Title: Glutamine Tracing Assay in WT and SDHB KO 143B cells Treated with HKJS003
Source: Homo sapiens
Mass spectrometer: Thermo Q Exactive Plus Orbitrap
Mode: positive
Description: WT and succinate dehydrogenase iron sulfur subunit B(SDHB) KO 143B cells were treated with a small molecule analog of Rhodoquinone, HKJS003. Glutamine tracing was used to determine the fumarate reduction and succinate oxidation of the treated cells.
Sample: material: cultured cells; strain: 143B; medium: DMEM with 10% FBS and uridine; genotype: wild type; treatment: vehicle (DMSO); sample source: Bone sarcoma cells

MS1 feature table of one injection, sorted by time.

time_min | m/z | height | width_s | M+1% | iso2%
2.52 | 222.112 | 7.9e4 | 6 | - | -
2.52 | 292.108 | 6.8e4 | 9 | - | -
2.52 | 240.142 | 5.2e4 | 16 | - | -
2.52 | 163.123 | 5.2e4 | 10 | - | -
2.52 | 216.160 | 5.1e4 | 10 | - | -
2.52 | 210.113 | 4.1e4 | 15 | - | -
2.54 | 194.081 | 1.5e5 | 25 | - | -
2.54 | 198.149 | 1.1e5 | 10 | - | -
2.54 | 352.075 | 6.1e4 | 16 | - | -
2.54 | 133.086 | 4.9e4 | 38 | - | -
2.54 | 168.102 | 4.7e4 | 145 | - | -
2.54 | 232.191 | 4.1e4 | 55 | - | -
2.54 | 208.133 | 4.0e4 | 25 | - | -
2.54 | 149.096 | 3.1e4 | 12 | - | -
2.54 | 192.102 | 3.0e4 | 10 | - | -
2.57 | 515.170 | 6.1e4 | 19 | - | -
2.57 | 177.114 | 5.7e4 | 74 | - | -
2.57 | 172.976 | 4.6e4 | 139 | - | -
2.59 | 120.091 | 3.4e4 | 32 | - | -
2.61 | 118.083 | 4.6e4 | 12 | - | -
2.61 | 124.041 | 3.8e4 | 28 | - | -
2.64 | 167.016 | 5.8e4 | 74 | - | -
2.64 | 280.163 | 3.8e4 | 9 | - | -
2.64 | 200.092 | 3.7e4 | 7 | - | -
2.64 | 197.154 | 3.2e4 | 6 | - | -
2.64 | 104.037 | 3.1e4 | 19 | - | -
2.64 | 166.065 | 2.5e4 | 12 | - | -
2.66 | 156.113 | 4.9e4 | 85 | - | -
2.66 | 201.124 | 3.2e4 | 36 | - | -
2.66 | 172.146 | 3.1e4 | 45 | - | -
2.66 | 634.453 | 3.0e4 | 12 | - | -
2.69 | 154.087 | 1.2e5 | 6 | - | -
2.69 | 167.118 | 4.7e4 | 113 | - | -
2.69 | 146.165 | 4.3e4 | 26 | - | -
2.69 | 160.097 | 4.0e4 | 22 | - | -
2.69 | 153.114 | 3.9e4 | 16 | - | -
2.69 | 183.092 | 3.9e4 | 9 | - | -
2.69 | 319.284 | 3.3e4 | 67 | - | -
2.71 | 267.145 | 2.5e5 | 23 | 17 | -
2.71 | 223.123 | 8.1e4 | 16 | - | -
2.71 | 515.414 | 3.2e4 | 30 | - | -
2.71 | 832.241 | 3.0e4 | 13 | - | -
2.71 | 101.060 | 2.9e4 | 23 | - | -
2.73 | 247.080 | 7.5e4 | 26 | - | -
2.73 | 188.129 | 5.2e4 | 54 | - | -
2.73 | 141.091 | 3.6e4 | 33 | - | -
2.73 | 116.082 | 3.3e4 | 14 | - | -
2.73 | 833.241 | 3.0e4 | 19 | - | -
2.73 | 153.066 | 2.4e4 | 12 | - | -
2.76 | 130.154 | 9.4e4 | 30 | - | -
2.76 | 74.100 | 6.6e4 | 12 | - | -
2.76 | 193.002 | 5.9e4 | 153 | - | -
2.76 | 130.166 | 4.0e4 | 30 | - | -
2.76 | 178.036 | 3.2e4 | 16 | - | -
2.76 | 130.065 | 3.2e4 | 9 | - | -
2.76 | 139.076 | 2.8e4 | 20 | - | -
2.76 | 351.330 | 2.7e4 | 13 | - | -
2.78 | 118.082 | 5.6e4 | 140 | - | -
2.78 | 134.071 | 5.0e4 | 104 | - | -
2.78 | 178.115 | 4.9e4 | 32 | - | -
2.78 | 151.035 | 3.7e4 | 38 | - | -
2.78 | 205.086 | 3.4e4 | 16 | - | -
2.78 | 183.138 | 3.2e4 | 16 | - | -
2.78 | 85.040 | 2.5e4 | 7 | - | -
2.81 | 162.058 | 1.0e5 | 26 | - | -
2.81 | 126.055 | 4.2e4 | 117 | - | -
2.81 | 251.201 | 4.0e4 | 42 | - | -
2.81 | 241.216 | 3.7e4 | 36 | - | -
2.81 | 163.075 | 3.5e4 | 14 | - | -
2.81 | 180.067 | 3.2e4 | 13 | - | -
2.81 | 280.163 | 3.1e4 | 7 | - | -
2.83 | 312.363 | 1.1e5 | 46 | - | -
2.83 | 536.374 | 6.6e4 | 151 | - | -
2.83 | 383.218 | 3.7e4 | 19 | - | -
2.83 | 124.112 | 3.3e4 | 30 | - | -
2.83 | 127.123 | 3.1e4 | 13 | - | -
2.83 | 153.077 | 2.9e4 | 12 | - | -
2.86 | 119.086 | 5.9e4 | 36 | - | -
2.86 | 188.111 | 3.6e4 | 33 | - | -
2.86 | 512.416 | 3.4e4 | 81 | - | -
2.86 | 200.201 | 3.0e4 | 49 | - | -
2.86 | 161.096 | 2.6e4 | 14 | - | -
2.88 | 169.076 | 2.8e5 | 12 | - | -
2.88 | 107.071 | 3.1e4 | 13 | - | -
2.88 | 483.409 | 2.9e4 | 19 | - | -
2.90 | 94.046 | 4.4e4 | 51 | - | -
2.90 | 190.032 | 4.1e4 | 32 | - | -
2.90 | 232.170 | 3.0e4 | 28 | - | -
2.90 | 96.056 | 2.5e4 | 10 | - | -
2.93 | 130.155 | 9.0e4 | 36 | - | -
2.93 | 291.102 | 4.5e4 | 29 | - | -
2.93 | 240.142 | 3.4e4 | 38 | - | -
2.95 | 118.091 | 5.0e4 | 62 | - | -
2.95 | 171.157 | 3.3e4 | 38 | - | -
2.98 | 332.331 | 7.8e4 | 23 | - | -
2.98 | 120.102 | 6.5e4 | 38 | - | -
2.98 | 168.123 | 5.9e4 | 38 | - | -
2.98 | 263.082 | 5.5e4 | 65 | - | -
2.98 | 369.429 | 5.0e4 | 75 | - | -
2.98 | 164.144 | 4.5e4 | 72 | - | -
